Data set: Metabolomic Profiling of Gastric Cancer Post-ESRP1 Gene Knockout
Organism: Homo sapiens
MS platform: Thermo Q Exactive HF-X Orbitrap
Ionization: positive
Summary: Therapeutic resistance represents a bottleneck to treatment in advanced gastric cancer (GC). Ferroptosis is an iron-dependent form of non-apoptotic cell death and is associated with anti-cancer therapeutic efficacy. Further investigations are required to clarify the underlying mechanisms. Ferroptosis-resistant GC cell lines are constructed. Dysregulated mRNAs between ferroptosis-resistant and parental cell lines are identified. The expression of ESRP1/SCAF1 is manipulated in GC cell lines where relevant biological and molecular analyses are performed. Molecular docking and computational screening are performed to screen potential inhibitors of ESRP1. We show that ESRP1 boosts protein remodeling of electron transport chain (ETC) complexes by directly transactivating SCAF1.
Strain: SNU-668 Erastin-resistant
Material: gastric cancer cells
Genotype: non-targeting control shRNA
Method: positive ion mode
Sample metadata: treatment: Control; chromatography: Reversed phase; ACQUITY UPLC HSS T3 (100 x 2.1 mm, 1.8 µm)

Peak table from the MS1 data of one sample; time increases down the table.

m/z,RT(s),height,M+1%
362.2402,442,1.8e6,-
449.3297,442,1.7e6,-
724.5260,442,1.7e6,-
768.4905,442,1.2e6,-
458.7229,442,8.5e5,-
192.9443,442,7.4e5,-
267.1851,443,1.8e6,-
216.9225,443,1.1e6,-
409.1827,443,1.0e6,-
398.7674,443,9.1e5,-
359.7687,443,8.5e5,-
651.4274,443,7.5e5,-
82.9453,443,8.0e6,-
105.0426,443,4.0e6,-
102.1096,443,2.7e6,-
283.8392,443,1.2e6,-
225.8808,443,1.1e6,-
449.1902,443,9.6e5,-
100.9173,443,9.4e5,-
88.0972,443,8.9e5,-
784.4628,443,8.4e5,-
535.2615,443,8.0e5,-
225.2088,444,8.7e6,-
90.9770,444,8.2e6,-
158.9639,444,7.8e5,-
212.8387,444,2.1e6,-
357.7716,444,1.6e6,-
355.7745,444,1.4e6,-
301.8104,444,1.3e6,-
270.7971,444,1.3e6,-
102.1339,444,1.2e6,-
317.1928,444,1.1e6,-
505.6366,444,1.1e6,-
581.3982,444,9.5e5,-
388.7110,444,9.5e5,-
206.8937,444,8.9e5,-
295.1872,444,8.9e5,-
493.2762,445,1.0e7,-
123.9408,445,6.4e6,-
593.3858,445,4.4e6,-
102.1244,445,3.1e6,-
241.8547,445,2.1e6,-
197.8731,445,1.7e6,-
266.8764,445,1.7e6,-
281.8422,445,1.5e6,-
250.9026,445,1.2e6,-
160.0862,445,1.1e6,-
413.7324,445,1.1e6,-
274.7914,445,9.9e5,-
84.0776,445,9.7e5,-
216.8330,445,9.1e5,-
348.7236,445,8.9e5,-
268.8737,445,7.5e5,-
377.1927,445,1.2e7,-
98.9190,445,7.6e6,-
181.8991,445,3.2e6,-
122.9246,445,3.2e6,-
88.1146,445,2.1e6,-
83.0472,445,2.0e6,-
223.8837,445,1.9e6,-
222.8675,445,1.8e6,-
340.8088,445,1.7e6,-
373.7456,445,1.7e6,-
324.8348,445,1.6e6,-
198.8619,445,1.3e6,-
342.8060,445,1.2e6,-
371.7484,445,1.2e6,-
404.6850,445,1.1e6,-
326.8321,445,1.1e6,-
121.9745,445,1.0e6,-
240.8386,445,9.6e5,-
417.7269,445,9.1e5,-
314.7788,445,8.9e5,-
139.9145,445,7.7e6,-
150.1123,445,4.8e6,-
299.8131,445,2.5e6,-
106.9508,445,2.1e6,-
224.8646,445,1.6e6,-
431.7040,445,1.4e6,-
254.8154,445,1.3e6,-
330.7526,445,1.2e6,-
183.8965,445,1.2e6,-
249.8864,445,1.0e6,-
248.8702,445,1.0e6,-
449.6750,445,1.0e6,-
302.7449,445,1.0e6,-
391.7168,445,9.9e5,-
305.1824,445,9.8e5,-
346.7267,445,9.5e5,-
328.7556,445,9.2e5,-
442.7490,445,9.2e5,-
199.8704,445,8.4e5,-
332.7498,445,8.4e5,-
102.1347,445,8.2e5,-
190.9116,445,8.1e5,-
303.1875,445,7.8e5,-
244.7867,445,7.6e5,-
297.8161,446,2.8e6,-
102.1320,446,2.5e6,-
313.7898,446,2.2e6,-
214.8358,446,1.9e6,-
148.0966,446,1.6e6,-
106.0865,446,1.5e6,-
196.8649,446,1.4e6,-
232.8963,446,1.4e6,-
415.7300,446,1.2e6,-
271.8052,446,1.2e6,-
138.9063,446,1.2e6,-
433.7010,446,1.2e6,-
290.7654,446,1.1e6,-
419.2936,446,1.0e6,-
429.7065,446,9.6e5,-
422.6561,446,8.4e5,-
609.3598,446,7.2e5,-
288.2892,446,7.1e5,-
79.9902,446,3.5e6,-
315.7871,446,2.2e6,-
257.8288,446,1.8e6,-
116.8910,446,1.8e6,-
329.7639,446,1.6e6,-
282.8503,446,1.6e6,-
238.8413,446,1.5e6,-
272.7942,446,1.5e6,-
400.7647,446,1.3e6,-
228.8126,446,1.3e6,-
172.8514,446,1.2e6,-
406.6821,446,1.1e6,-
224.8918,446,9.5e5,-
491.6597,446,9.4e5,-
184.9853,446,9.0e5,-
507.6335,446,8.6e5,-
171.0990,446,8.6e5,-
213.8469,446,7.5e5,-
239.8576,447,3.3e6,-
255.8315,447,2.4e6,-
389.7194,447,1.6e6,-
447.6778,447,1.3e6,-
560.4999,447,1.3e6,-
127.0727,447,1.2e6,-
420.6587,447,1.2e6,-
375.7427,447,1.2e6,-
463.6518,447,1.2e6,-
317.7844,447,1.1e6,-
489.6628,447,1.1e6,-
185.1282,447,1.0e6,-
387.7224,447,1.0e6,-
356.7827,447,8.8e5,-
456.7256,447,8.6e5,-
112.0620,447,7.3e5,-
576.4743,447,7.3e5,-
114.8929,447,9.5e6,-
319.1510,447,5.4e6,-
129.1022,447,2.2e6,-
170.8541,447,2.1e6,-
331.7611,447,2.0e6,-
141.9127,447,1.4e6,-
230.8098,447,1.4e6,-
246.7837,447,1.1e6,-
207.0986,447,1.0e6,-
306.7393,447,1.0e6,-
474.6966,447,9.0e5,-
438.6298,447,8.6e5,-
333.7581,447,8.1e5,-
794.5657,447,7.5e5,-
88.0761,448,6.8e6,-
563.5498,448,4.6e6,38
288.7681,448,1.9e6,-
217.1044,448,1.4e6,-
304.7421,448,1.4e6,-
286.7711,448,1.3e6,-
136.0617,448,1.0e6,-
79.0547,448,1.0e6,-
111.0204,448,1.0e6,-
591.5809,448,9.9e5,-
273.8026,448,9.5e5,-
157.0834,448,8.8e5,-
131.0855,448,8.2e5,-
284.2852,448,8.1e6,9
311.3131,448,7.0e6,-
141.1133,448,6.7e6,-
134.0712,448,3.9e6,-
212.2006,448,2.5e6,-
278.2473,448,2.3e6,-
226.2164,448,2.2e6,-
340.2588,448,2.0e6,-
156.1382,448,1.6e6,-
89.0713,448,9.7e5,-
312.3254,448,9.6e5,-
281.1642,448,9.1e5,-
358.7799,448,8.4e5,-
284.8476,448,8.0e5,-
113.1075,449,9.8e6,-
561.5340,449,1.8e6,37
118.0864,449,1.4e6,-
149.1324,449,1.4e6,-
261.1094,449,1.3e6,-
379.1906,449,1.1e6,-
70.5687,449,1.0e6,-
391.2291,449,9.6e5,-
110.0202,449,8.7e5,-
247.2416,449,6.4e6,25
109.1014,449,2.5e6,-
184.1694,449,2.4e6,-
772.5837,449,1.9e6,68
240.2318,449,1.5e6,-
268.2630,449,1.0e6,-
98.9845,449,9.9e5,-
785.5866,449,7.4e5,-
103.1120,450,7.2e6,-
254.2474,450,7.2e6,-
81.0704,450,4.6e6,-
455.3205,450,4.0e6,-
83.0608,450,3.9e6,-
245.2259,450,3.4e6,-
85.1016,450,3.3e6,-
198.1850,450,2.8e6,-
228.2319,450,2.3e6,-
100.0760,450,2.2e6,-
170.1538,450,2.1e6,-
85.0783,450,1.6e6,-
79.0758,450,1.6e6,-
70.5699,450,7.1e5,-
398.2812,450,2.3e6,-
114.0735,450,2.2e6,-
293.2834,450,1.3e6,-
199.1690,450,8.5e5,-
303.1648,451,3.6e6,-
403.7798,451,1.6e6,-
746.5672,451,1.5e6,-
266.2035,451,5.8e6,53
621.4976,452,5.4e6,53
619.4805,452,3.3e6,-
495.3521,452,2.1e6,-
214.1674,452,1.0e7,-
365.2278,452,4.5e6,-
230.0802,452,3.8e6,-
245.1230,452,2.0e6,-
193.1479,452,1.9e6,-
271.9767,452,1.1e7,24
408.2698,452,8.8e6,-
247.1135,452,7.5e6,-
367.2436,452,7.4e6,31
310.0381,452,6.7e6,-
427.3012,452,5.9e6,-
205.0666,452,4.1e6,-
216.0633,452,4.0e6,-
250.9495,452,3.9e6,-
398.2662,452,3.7e6,-
207.6700,452,3.2e6,-
392.2819,452,2.8e6,-
286.0176,453,1.1e7,-
186.0357,453,7.4e6,-
410.3106,453,5.3e6,35
341.0357,453,3.6e6,-
343.0331,453,3.1e6,-
324.0021,453,2.9e6,-
259.9513,453,2.8e6,-
444.1756,453,2.7e6,-
506.2309,453,2.6e6,-
322.0051,453,2.5e6,-
177.0274,453,2.2e6,-
443.3057,453,2.1e6,-
401.2587,453,2.0e6,-
205.0584,453,1.2e7,-
314.0171,453,1.2e7,-
261.9477,453,1.0e7,-
298.9804,453,8.4e6,-
164.0319,453,7.3e6,-
205.9284,453,6.2e6,-
423.9599,453,5.3e6,-
379.2353,453,5.0e6,-
399.2607,453,4.6e6,-
441.3079,453,4.4e6,-
221.0714,453,4.4e6,-
446.1730,453,4.2e6,-
302.0065,453,4.1e6,-
206.0872,453,3.7e6,-
415.2926,453,3.6e6,-
199.0481,453,3.5e6,-
137.0214,453,3.3e6,-
342.8748,453,2.6e6,-
307.0119,453,2.6e6,-
238.1052,453,2.6e6,-
396.2622,453,2.4e6,-
460.3393,453,2.2e6,-
438.9963,454,1.0e7,-
318.0110,454,7.6e6,25
440.9934,454,7.1e6,45
226.9915,454,5.0e6,-
218.0789,454,4.6e6,-
377.9187,454,4.6e6,-
324.0457,454,4.4e6,-
326.0432,454,4.1e6,-
403.2820,454,4.0e6,-
281.9988,454,3.7e6,-
300.0094,454,3.6e6,-
333.0477,454,3.6e6,-
283.9961,454,3.1e6,-
312.0354,454,2.7e6,-
211.0492,454,2.4e6,-
378.9197,454,2.3e6,-
84.0959,454,1.8e6,-
218.0605,454,1.6e6,-
417.9683,454,1.2e7,-
402.9314,454,1.1e7,38
219.0743,454,8.6e6,-
181.0654,454,7.6e6,-
203.9312,454,7.0e6,-
436.9993,454,6.4e6,-
246.0225,454,6.3e6,-
401.9358,454,5.7e6,-
200.0431,454,5.2e6,-
439.9975,454,5.1e6,-
221.9417,454,5.0e6,-
126.9989,454,4.8e6,-
359.9081,454,4.7e6,-
335.0448,454,4.5e6,-
173.1410,454,3.5e6,-
438.0006,454,3.4e6,-
361.9055,454,3.4e6,-
381.9033,454,3.2e6,-
273.9668,454,2.9e6,-
264.9653,454,2.6e6,-
400.0018,454,2.4e6,-
358.8876,454,2.3e6,-
271.9699,454,2.2e6,-
239.1255,455,1.1e7,-
101.9773,455,9.9e6,-
144.0042,455,9.9e6,-
398.9368,455,9.5e6,39
119.9877,455,7.7e6,-
186.0275,455,7.2e6,-
269.9800,455,6.4e6,-
238.9232,455,6.2e6,-
197.0787,455,5.8e6,-
224.0892,455,5.7e6,-
241.1227,455,5.3e6,-
317.0155,455,5.3e6,-
277.9524,455,5.2e6,-
83.5393,455,5.1e6,-
222.9624,455,5.1e6,-
274.9877,455,4.9e6,-
272.9905,455,4.8e6,-
315.0185,455,4.2e6,-
176.0322,455,4.1e6,-
340.8772,455,4.1e6,-
119.0113,455,4.0e6,-
248.0197,455,4.0e6,-
276.9851,455,3.6e6,-
275.9552,455,3.1e6,-
240.9726,455,2.5e6,-
293.0048,455,1.1e7,-
194.6528,455,6.7e6,-
348.2375,455,6.6e6,-
202.6594,455,6.5e6,-
223.9389,455,5.6e6,-
224.9596,455,4.7e6,-
382.9683,455,3.7e6,-
158.0217,455,3.3e6,-
348.9087,455,2.9e6,-
210.1279,455,2.7e6,-
350.9060,455,2.6e6,-
182.1024,456,6.4e6,-
92.5415,456,6.3e6,-
192.6465,456,6.0e6,-
369.9370,456,5.4e6,-
401.9995,456,4.2e6,-
194.0592,456,4.1e6,-
226.0921,456,2.2e6,-
213.9599,456,1.2e7,-
231.9705,456,1.2e7,24
301.0361,456,9.3e6,-
232.9911,456,7.2e6,-
215.9574,456,6.5e6,-
251.0011,456,6.2e6,-
114.5585,456,5.5e6,-
403.8961,456,5.3e6,-
282.0053,456,5.3e6,-
297.0427,456,4.9e6,-
172.1331,456,4.7e6,-
167.0847,456,4.1e6,-
214.6686,456,3.9e6,-
172.9341,456,3.7e6,-
214.9610,456,3.3e6,-
252.9985,456,3.3e6,-
181.0819,457,1.1e7,-
141.0562,457,1.0e7,-
179.0538,457,8.4e6,-
159.0558,457,6.7e6,-
249.1542,457,6.2e6,-
113.0762,457,5.5e6,-
405.8938,457,4.9e6,-
176.0892,457,4.5e6,-
92.0431,457,4.4e6,-
349.9736,457,4.2e6,-
371.0015,457,3.8e6,-
406.8945,457,3.3e6,-
234.9884,457,3.3e6,-
73.0285,457,2.8e6,-
257.0520,457,2.5e6,-
